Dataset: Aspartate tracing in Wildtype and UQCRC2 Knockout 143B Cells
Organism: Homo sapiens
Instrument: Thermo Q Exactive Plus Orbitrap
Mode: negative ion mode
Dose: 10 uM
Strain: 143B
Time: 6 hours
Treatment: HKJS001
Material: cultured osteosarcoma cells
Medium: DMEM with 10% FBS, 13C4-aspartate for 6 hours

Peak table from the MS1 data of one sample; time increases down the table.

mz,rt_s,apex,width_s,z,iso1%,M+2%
165.091,460,2.7e4,16,-,-,-
172.976,460,2.6e4,9,-,-,-
320.092,460,2.5e4,12,-,-,-
138.055,460,2.3e4,9,-,-,-
74.992,462,1.3e5,44,-,-,-
163.060,462,5.7e4,39,-,-,-
134.959,462,5.1e4,39,-,-,-
268.071,462,5.1e4,38,1,10,10
83.049,462,4.5e4,44,-,-,-
252.066,462,4.3e4,14,-,-,-
162.959,462,3.3e4,10,-,-,-
128.070,462,2.4e4,13,-,-,-
191.055,462,2.3e4,10,-,-,-
243.046,462,3.2e4,9,-,-,-
123.901,463,1.6e5,102,-,-,-
203.053,463,1.1e5,12,-,-,-
125.899,463,7.0e4,7,-,-,-
371.136,463,6.4e4,15,1,24,-
140.964,463,6.2e4,39,-,-,-
195.905,463,5.0e4,96,-,-,-
221.051,463,4.3e4,10,-,-,-
127.896,463,3.4e4,12,-,-,-
186.121,463,2.7e4,12,-,-,-
108.020,465,4.3e4,15,-,-,-
132.983,465,4.1e4,22,-,-,-
115.002,465,3.4e4,7,-,-,-
243.033,465,3.3e4,10,-,-,-
328.925,465,3.1e4,72,-,-,-
94.992,465,2.6e4,36,-,-,-
246.929,465,2.3e4,34,-,-,-
370.140,465,2.2e4,15,-,-,-
93.000,466,3.4e4,15,-,-,-
78.965,466,3.4e4,7,-,-,-
144.073,466,3.1e4,35,-,-,-
150.055,466,2.6e4,9,-,-,-
152.034,466,2.3e4,13,-,-,-
297.822,466,2.3e4,5,-,-,-
257.819,466,8.1e4,6,-,-,-
255.822,466,8.0e4,5,-,-,-
259.816,466,2.8e4,6,-,-,-
328.058,466,2.8e4,68,-,-,-
167.836,467,1.5e5,7,-,-,-
78.958,467,1.3e5,106,-,-,-
171.830,467,1.2e5,10,-,-,-
224.012,467,5.7e4,6,-,-,-
172.829,467,4.6e4,16,-,-,-
239.030,467,3.8e4,6,-,-,-
109.028,467,3.3e4,50,-,-,-
195.138,467,3.2e4,10,-,-,-
184.097,467,3.1e4,10,-,-,-
164.107,467,2.6e4,32,-,-,-
226.009,467,2.6e4,6,-,-,-
156.138,467,2.4e4,19,-,-,-
221.842,467,2.4e4,6,-,-,-
169.833,469,2.2e5,10,-,-,-
201.801,469,6.2e4,13,-,-,-
157.116,469,6.1e4,22,-,-,-
194.058,469,3.7e4,13,-,-,-
187.106,469,2.3e4,9,-,-,-
202.071,470,1.7e5,10,-,-,-
348.087,470,7.9e4,8,1,10,-
153.867,470,6.6e4,17,-,-,-
159.844,470,4.4e4,10,-,-,-
155.864,470,3.9e4,13,-,-,-
212.882,470,3.8e4,9,-,-,-
172.841,470,3.3e4,6,-,-,-
173.828,470,3.0e4,7,-,-,-
234.921,470,2.4e4,12,-,-,-
306.012,470,2.2e4,7,-,-,-
286.912,472,1.2e5,13,-,-,-
258.920,472,7.8e4,7,-,-,-
312.908,472,5.8e4,8,1,34,57
363.022,472,4.8e4,15,1,15,-
284.049,472,4.8e4,7,-,-,-
130.888,472,3.9e4,9,-,-,-
128.891,472,3.6e4,9,-,-,-
330.919,472,3.5e4,9,-,-,-
154.927,472,3.2e4,10,-,-,-
336.898,472,3.2e4,7,1,21,-
159.129,472,2.9e4,9,-,-,-
294.179,472,2.6e4,32,-,-,-
236.799,472,2.5e4,4,-,-,-
285.045,472,1.6e5,7,1,4,-
435.119,472,2.6e4,9,-,-,-
232.924,473,1.9e5,13,-,-,-
211.973,473,9.7e4,23,-,-,-
83.024,473,8.6e4,9,-,-,-
175.996,473,6.7e4,23,-,-,-
288.909,473,6.6e4,10,-,-,-
108.900,473,3.6e4,10,-,-,-
261.055,473,2.8e4,20,-,-,-
259.920,473,2.6e4,4,-,-,-
407.989,473,2.4e4,22,-,-,-
112.922,473,2.3e4,6,-,-,-
326.064,474,7.0e4,7,-,-,-
360.087,474,2.6e4,10,1,26,-
273.120,475,1.5e5,10,-,-,-
280.103,475,8.0e4,9,-,-,-
210.944,475,6.2e4,17,-,-,-
364.118,475,5.5e4,9,-,-,-
